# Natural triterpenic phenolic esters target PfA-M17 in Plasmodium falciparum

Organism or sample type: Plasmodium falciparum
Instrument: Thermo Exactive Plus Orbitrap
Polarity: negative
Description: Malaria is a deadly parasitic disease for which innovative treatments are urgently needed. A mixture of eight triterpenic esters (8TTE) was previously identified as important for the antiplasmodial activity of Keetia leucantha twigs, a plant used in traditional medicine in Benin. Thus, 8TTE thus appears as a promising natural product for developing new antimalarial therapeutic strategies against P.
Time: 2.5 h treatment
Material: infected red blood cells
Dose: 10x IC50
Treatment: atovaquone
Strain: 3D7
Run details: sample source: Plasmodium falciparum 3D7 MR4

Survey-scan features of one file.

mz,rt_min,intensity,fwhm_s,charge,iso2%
499.446,18.25,9.3e5,6,1,-
527.441,18.25,6.4e5,7,1,-
443.348,18.25,4.3e5,5,-,-
471.342,18.25,4.2e5,6,-,-
304.175,18.26,3.8e6,6,1,-
399.321,18.26,1.5e6,11,-,-
274.165,18.26,1.4e6,15,-,-
497.358,18.26,1.0e6,11,1,-
566.451,18.26,9.8e5,8,1,-
370.258,18.26,8.8e5,9,1,-
372.901,18.26,8.1e5,128,-,-
555.326,18.26,7.5e5,4,1,-
529.420,18.26,4.7e5,7,1,-
352.248,18.26,3.8e6,5,1,-
468.343,18.26,1.4e6,10,1,-
284.149,18.26,1.2e6,9,1,-
328.284,18.26,1.0e6,5,1,-
593.379,18.26,9.4e5,4,1,-
412.269,18.26,7.2e5,4,-,-
354.264,18.26,6.3e5,6,-,-
252.196,18.26,6.1e5,4,-,-
512.368,18.26,5.9e5,11,1,-
329.159,18.26,4.1e5,4,-,-
439.316,18.27,1.7e6,10,1,-
481.399,18.27,4.9e5,6,-,-
596.426,18.27,4.8e5,4,1,-
298.237,18.27,4.6e5,6,-,-
421.306,18.28,3.1e6,6,1,-
399.358,18.28,1.8e6,7,1,-
301.212,18.28,1.6e6,17,1,-
425.337,18.28,7.9e5,8,1,-
315.173,18.28,4.7e5,5,-,-
355.295,18.28,4.6e5,12,-,-
538.347,18.28,4.6e5,11,-,-
468.306,18.29,3.0e6,5,1,-
335.210,18.29,1.6e6,7,1,31
353.280,18.29,1.5e6,20,1,-
286.237,18.29,1.3e6,8,1,-
283.154,18.29,8.4e5,10,1,23
584.499,18.29,8.3e5,6,1,-
383.254,18.29,5.4e5,6,-,-
506.358,18.29,5.1e5,8,1,-
340.284,18.29,4.1e5,8,-,-
277.131,18.30,4.7e5,5,-,-
327.264,18.30,4.3e5,7,-,-
452.312,18.31,1.2e6,5,1,-
536.369,18.31,1.2e6,6,1,-
315.264,18.31,3.8e5,6,-,-
345.194,18.32,4.2e5,5,-,-
520.374,18.32,3.9e5,4,-,-
453.441,18.33,1.2e6,10,1,-
293.186,18.33,6.6e5,6,-,-
428.311,18.34,1.9e6,12,1,-
387.285,18.34,5.3e5,19,-,-
436.317,18.34,5.3e5,8,-,-
493.327,18.34,5.1e5,18,-,-
342.300,18.34,4.4e5,7,-,-
251.175,18.35,3.0e6,6,1,-
329.207,18.35,6.9e5,11,1,-
262.180,18.35,3.9e5,6,-,-
299.197,18.36,7.1e5,7,-,-
349.189,18.36,4.2e5,5,-,-
296.222,18.37,1.7e6,5,1,-
556.358,18.37,6.3e5,5,1,-
481.327,18.38,1.4e6,7,1,-
509.321,18.38,7.8e5,5,1,-
438.285,18.38,6.1e5,5,1,-
523.337,18.39,2.1e6,4,1,-
311.196,18.40,2.0e6,7,1,-
469.326,18.41,1.9e6,6,1,-
454.280,18.41,1.7e6,4,1,-
541.347,18.41,5.4e5,9,1,-
470.311,18.41,5.0e5,5,-,-
458.311,18.41,4.2e5,6,-,-
525.353,18.41,4.2e6,5,1,4
456.295,18.41,1.6e6,5,1,-
527.368,18.41,1.5e6,7,1,-
595.394,18.41,1.3e6,4,1,-
526.337,18.41,1.3e6,4,1,-
472.326,18.41,5.8e5,4,-,-
261.196,18.41,4.8e5,6,-,-
612.420,18.41,3.9e5,8,1,-
528.352,18.42,3.9e6,4,1,5
286.201,18.42,3.4e6,8,1,-
541.384,18.42,1.1e6,5,1,-
529.384,18.42,7.6e5,6,1,-
542.379,18.42,4.6e5,7,-,-
598.441,18.43,1.3e6,6,1,-
334.178,18.43,1.0e6,6,1,34
553.384,18.43,6.5e5,6,1,-
269.087,18.43,4.7e5,18,-,-
266.139,18.44,2.1e6,4,1,-
545.379,18.44,5.1e5,7,1,-
401.337,18.45,6.4e5,8,1,-
368.315,18.45,5.1e5,6,-,-
298.273,18.47,4.1e6,5,1,-
367.295,18.47,1.6e6,7,1,-
294.243,18.47,6.7e5,8,1,-
601.405,18.47,5.0e5,6,1,-
491.347,18.47,4.5e5,5,1,-
411.321,18.48,7.3e5,9,1,-
326.213,18.49,7.7e5,5,1,-
332.222,18.49,4.7e5,5,-,-
283.238,18.50,7.9e5,6,1,-
356.206,18.51,3.3e6,6,1,-
581.415,18.51,1.6e6,6,1,-
285.181,18.51,7.0e5,6,-,-
319.214,18.51,4.6e5,6,-,-
547.410,18.52,2.2e6,4,1,-
493.363,18.52,7.1e5,7,1,-
636.493,18.52,4.3e5,12,-,-
551.404,18.52,4.2e5,5,-,-
512.357,18.52,4.1e5,6,-,-
511.373,18.53,2.1e6,6,1,-
510.389,18.53,2.1e6,7,1,-
583.430,18.53,1.7e6,4,1,-
492.331,18.53,1.1e6,8,1,-
551.368,18.53,1.0e6,4,1,-
510.342,18.53,4.5e5,11,-,-
370.258,18.54,1.9e6,6,1,-
565.420,18.54,1.6e6,4,1,-
253.167,18.54,5.8e5,5,-,-
573.405,18.55,3.3e6,4,1,7
318.183,18.55,2.4e6,6,1,34
567.472,18.55,2.2e6,6,1,-
539.368,18.55,1.4e6,15,1,-
337.285,18.55,1.1e6,7,1,-
572.409,18.55,8.4e5,4,-,-
579.399,18.55,8.2e5,6,1,-
523.373,18.56,3.6e6,4,1,-
583.467,18.56,8.2e5,6,1,-
331.238,18.56,5.1e5,5,-,-
537.389,18.56,3.8e5,6,-,-
266.175,18.56,3.5e6,8,1,-
385.306,18.56,1.1e6,10,1,-
426.321,18.57,4.8e5,4,-,-
294.206,18.59,1.1e6,6,1,-
365.243,18.59,8.5e5,7,1,-
429.332,18.59,4.2e5,10,-,-
485.358,18.60,8.5e5,4,1,-
453.332,18.60,6.9e5,12,1,-
495.379,18.60,4.6e5,6,-,-
292.154,18.60,4.2e5,7,-,-
545.379,18.61,1.7e6,6,1,-
269.186,18.61,1.5e6,6,1,-
529.347,18.61,1.5e6,7,1,-
559.394,18.61,1.3e6,4,1,-
401.300,18.61,6.2e5,5,-,-
542.415,18.61,5.7e5,5,1,-
269.222,18.61,5.4e5,5,-,-
338.173,18.61,5.0e5,7,-,-
526.337,18.61,4.4e5,6,-,-
512.405,18.61,4.1e5,9,-,-
348.199,18.61,3.9e5,4,-,-
471.342,18.62,1.5e6,5,1,-
362.217,18.62,1.5e6,13,1,-
267.159,18.62,1.2e6,10,1,-
299.197,18.62,1.0e6,9,-,-
457.400,18.62,9.8e5,15,1,-
352.188,18.62,6.3e5,12,-,-
512.368,18.62,6.3e5,7,-,-
299.149,18.62,5.6e5,7,-,-
517.384,18.62,3.9e5,6,-,-
260.164,18.62,3.9e5,4,-,-
527.441,18.62,3.9e5,7,-,-
284.149,18.63,3.3e6,4,1,-
455.348,18.63,2.4e6,4,1,-
284.186,18.64,3.9e6,12,1,-
312.217,18.64,3.5e6,10,1,-
497.431,18.64,1.4e6,4,1,-
469.363,18.64,1.2e6,13,1,-
264.160,18.64,9.3e5,5,-,-
305.186,18.64,8.3e5,8,-,-
409.342,18.64,7.6e5,7,1,-
269.139,18.64,4.3e5,4,-,-
283.202,18.64,4.2e5,16,-,-
328.175,18.65,1.7e6,10,1,-
456.295,18.65,1.3e6,4,1,-
413.301,18.65,1.2e6,9,1,-
292.191,18.65,7.0e5,6,-,-
524.368,18.65,7.0e5,11,1,-
279.159,18.65,6.1e5,5,-,-
306.181,18.65,5.9e5,2,-,-
470.395,18.65,4.3e5,7,-,-
250.144,18.65,4.2e5,12,-,-
402.248,18.65,3.8e5,6,-,-
252.159,18.66,2.0e6,16,1,-
475.337,18.66,9.3e5,6,-,-
589.478,18.66,8.8e5,4,1,-
329.288,18.66,8.0e5,4,-,-
331.223,18.66,7.5e5,14,-,-
390.284,18.66,6.6e5,4,-,-
542.379,18.66,4.3e5,8,-,-
271.154,18.66,3.9e5,12,-,-
531.436,18.67,4.2e6,5,1,-
474.353,18.67,2.4e6,5,1,-
292.176,18.67,1.5e6,6,-,-
294.218,18.67,1.2e6,5,-,-
291.170,18.67,1.0e6,4,-,-
501.353,18.67,8.3e5,6,1,-
434.310,18.67,7.9e5,3,-,-
547.431,18.67,6.1e5,5,-,-
251.175,18.67,5.6e5,6,-,-
619.451,18.67,4.8e5,4,-,-
474.306,18.67,4.7e5,6,-,-
406.279,18.67,4.0e5,5,-,-
282.147,18.68,4.1e6,5,1,34
462.306,18.68,5.7e5,6,-,-
374.253,18.68,5.6e5,10,-,-
527.368,18.69,1.5e6,10,1,-
304.175,18.69,1.4e6,6,1,-
268.227,18.69,4.9e5,6,-,-
353.048,18.69,3.9e5,5,-,-
470.322,18.70,2.4e6,4,1,-
531.399,18.70,2.0e6,4,1,-
303.191,18.70,6.9e5,11,-,-
553.384,18.70,5.4e5,6,-,-
545.451,18.70,5.0e5,7,-,-
556.394,18.70,5.0e5,10,-,-
423.321,18.70,4.8e5,12,-,-
346.222,18.70,3.5e6,6,1,-
357.274,18.70,2.2e6,6,1,-
523.373,18.70,2.0e6,4,1,-
467.311,18.70,1.9e6,5,1,-
469.326,18.70,1.5e6,6,1,41
521.358,18.70,1.3e6,4,1,-
439.352,18.70,1.1e6,5,1,-
439.316,18.70,1.1e6,11,1,-
515.368,18.70,9.4e5,6,1,-
484.337,18.70,8.7e5,4,1,-
451.316,18.70,8.1e5,6,1,-
386.253,18.70,8.0e5,6,-,-
483.342,18.70,7.9e5,6,-,-
346.239,18.70,7.9e5,6,-,-
464.311,18.70,6.7e5,4,-,-
254.211,18.70,5.6e5,5,-,-
396.274,18.70,4.9e5,7,-,-
255.159,18.70,4.7e5,13,-,-
497.394,18.70,4.5e5,8,-,-
276.136,18.70,4.3e5,3,-,-
550.384,18.70,4.2e5,4,-,-
535.373,18.70,4.1e5,3,-,-
519.342,18.71,2.5e6,4,1,-
557.378,18.71,2.2e6,4,1,-
428.300,18.71,1.7e6,4,1,-
272.149,18.71,1.5e6,6,-,-
422.290,18.71,1.3e6,7,1,-
410.290,18.71,1.0e6,7,1,-
540.400,18.71,9.3e5,7,1,-
315.180,18.71,7.2e5,8,-,-
444.295,18.71,7.2e5,6,-,-
346.184,18.71,6.6e5,5,-,-
476.321,18.71,4.1e5,6,-,-
425.301,18.71,3.8e5,9,-,-
306.134,18.72,2.2e6,4,1,-
426.321,18.72,2.0e6,6,1,-
382.258,18.72,1.4e6,4,1,-
498.353,18.72,1.1e6,4,1,-
505.327,18.72,7.5e5,6,1,-
479.384,18.72,7.0e5,5,-,-
423.285,18.72,6.4e5,4,-,-
394.294,18.72,5.8e5,4,-,-
536.368,18.72,5.2e5,7,-,-
427.316,18.72,5.1e5,8,-,-
468.342,18.72,4.8e5,7,-,-
477.368,18.72,3.8e5,4,-,-
537.352,18.73,3.9e6,4,1,-
352.248,18.73,3.4e6,6,1,-
257.186,18.73,3.2e6,6,1,-
424.305,18.73,2.8e6,7,1,-
458.311,18.73,2.6e6,5,1,-
297.170,18.73,1.8e6,5,1,-
412.305,18.73,1.6e6,5,1,-
399.285,18.73,1.6e6,8,1,-
305.172,18.73,1.3e6,4,-,-
356.279,18.73,8.8e5,8,-,-
438.284,18.73,7.6e5,7,-,-
341.207,18.73,7.3e5,8,-,-
482.358,18.73,7.1e5,5,1,-
266.211,18.73,7.1e5,6,-,-
411.321,18.73,6.7e5,8,-,-
253.143,18.73,6.0e5,5,-,-
328.248,18.73,6.0e5,6,-,-
382.306,18.73,5.8e5,7,-,-
314.152,18.73,5.3e5,6,-,-
436.305,18.73,4.6e5,5,-,-
277.191,18.73,4.4e5,11,-,-
384.310,18.73,4.3e5,6,-,-
613.404,18.74,2.6e6,4,1,-
441.332,18.74,2.0e6,7,1,-
575.368,18.74,1.9e6,4,1,-
554.378,18.74,1.6e6,6,1,-
358.203,18.74,1.0e6,6,-,-
384.274,18.74,9.6e5,7,1,24
577.384,18.74,7.4e5,6,-,-
440.300,18.74,7.4e5,7,-,-
398.253,18.74,6.3e5,8,-,-
350.232,18.74,5.7e5,5,-,-
581.378,18.74,5.1e5,6,-,-
359.206,18.74,4.8e5,11,-,-
599.389,18.74,4.7e5,6,-,-
293.163,18.74,3.9e5,5,-,-
398.309,18.74,3.9e5,23,-,-
383.290,18.75,2.5e6,6,1,-
402.210,18.75,1.4e6,5,-,-
579.399,18.75,1.2e6,7,1,-
538.384,18.75,1.1e6,7,1,-
442.316,18.75,9.2e5,13,1,-
325.212,18.75,9.2e5,26,-,-
401.213,18.75,6.6e5,5,-,-
592.394,18.75,5.8e5,5,-,-
551.368,18.75,5.7e5,9,-,-
594.410,18.75,5.3e5,12,-,-
472.149,18.75,5.2e5,4,-,-
568.394,18.75,4.9e5,6,-,-
567.363,18.75,4.6e5,6,-,-
596.426,18.76,1.5e6,6,1,-
571.394,18.76,4.9e5,6,-,-
301.212,18.77,3.0e6,6,1,-
610.404,18.77,9.9e5,5,1,-
607.394,18.77,8.0e5,5,-,-
452.300,18.77,6.7e5,5,-,-
259.173,18.77,4.6e5,5,-,-
328.284,18.78,4.1e6,5,1,-
282.170,18.78,3.5e6,21,1,-
425.337,18.78,2.6e6,10,1,-
369.311,18.78,1.7e6,8,1,-
597.410,18.78,1.2e6,8,1,-
296.177,18.78,1.0e6,6,-,-
271.202,18.78,9.5e5,19,-,-
580.431,18.78,6.6e5,5,1,-
400.305,18.78,6.5e5,5,-,-
321.217,18.78,4.9e5,6,-,-
383.254,18.79,3.4e6,6,1,-
329.189,18.79,1.9e6,5,-,-
370.222,18.79,1.3e6,6,1,-
290.196,18.79,6.5e5,7,-,-
283.238,18.80,1.1e6,6,-,-
319.214,18.80,7.3e5,6,-,-
318.227,18.80,7.1e5,5,-,-
390.284,18.80,5.0e5,5,-,-
626.399,18.80,3.9e5,5,-,-
329.207,18.82,1.7e6,6,1,-
255.171,18.82,8.5e5,7,-,-
484.374,18.82,6.4e5,9,1,-
380.206,18.83,7.8e5,5,-,-
280.155,18.83,4.8e5,23,-,-
467.107,18.83,4.6e5,6,2,-
360.291,18.84,9.4e5,6,1,-
350.196,18.84,4.3e5,10,-,-
297.170,18.85,1.6e6,5,1,39
317.207,18.85,9.6e5,6,-,-
429.332,18.85,4.4e5,10,-,-
327.264,18.85,4.4e5,7,-,-
298.165,18.86,3.6e6,11,1,-
293.186,18.86,1.3e6,6,1,-
281.186,18.86,1.2e6,7,1,-
299.149,18.86,6.5e5,6,-,-
358.241,18.86,6.5e5,12,-,-
336.194,18.86,5.4e5,8,-,-
583.431,18.86,4.1e5,8,-,-
458.311,18.87,1.3e6,4,1,-
482.358,18.87,8.7e5,12,1,-
342.191,18.87,6.9e5,30,-,-
340.284,18.87,5.5e5,10,-,-
599.426,18.88,9.0e5,4,1,-
254.212,18.88,8.9e5,4,-,-
544.367,18.88,6.3e5,5,-,-
601.478,18.88,5.5e5,4,-,-
617.436,18.88,4.2e5,4,-,-
327.228,18.89,4.0e6,6,1,-
352.188,18.89,1.9e6,4,1,30
267.207,18.89,1.6e6,6,1,-
404.264,18.89,4.8e5,6,-,-
601.441,18.89,4.6e5,4,-,-
291.183,18.90,1.3e6,13,1,36
543.400,18.90,1.0e6,5,1,-
559.394,18.91,3.7e6,3,1,-
541.384,18.91,1.2e6,6,1,-
410.290,18.91,8.8e5,6,-,-
489.353,18.91,8.6e5,7,1,-
453.368,18.91,8.3e5,27,1,-
551.405,18.91,5.9e5,6,-,-
304.212,18.91,5.5e5,7,-,-
585.483,18.91,5.1e5,7,-,-
299.185,18.91,4.7e5,7,-,-
393.347,18.91,4.6e5,25,-,-
553.420,18.91,4.4e5,5,-,-
500.369,18.91,4.4e5,4,-,-
569.415,18.91,4.3e5,6,-,-
345.190,18.91,4.0e5,5,-,-
498.390,18.92,2.0e6,7,1,-
495.342,18.92,1.8e6,6,1,-
627.420,18.92,1.6e6,4,1,-
565.383,18.92,1.4e6,6,1,-
527.404,18.92,8.6e5,6,1,-
334.178,18.92,5.4e5,6,-,-
569.378,18.92,4.6e5,15,-,-
304.167,18.93,2.5e6,5,1,33
308.259,18.93,2.2e6,4,1,-
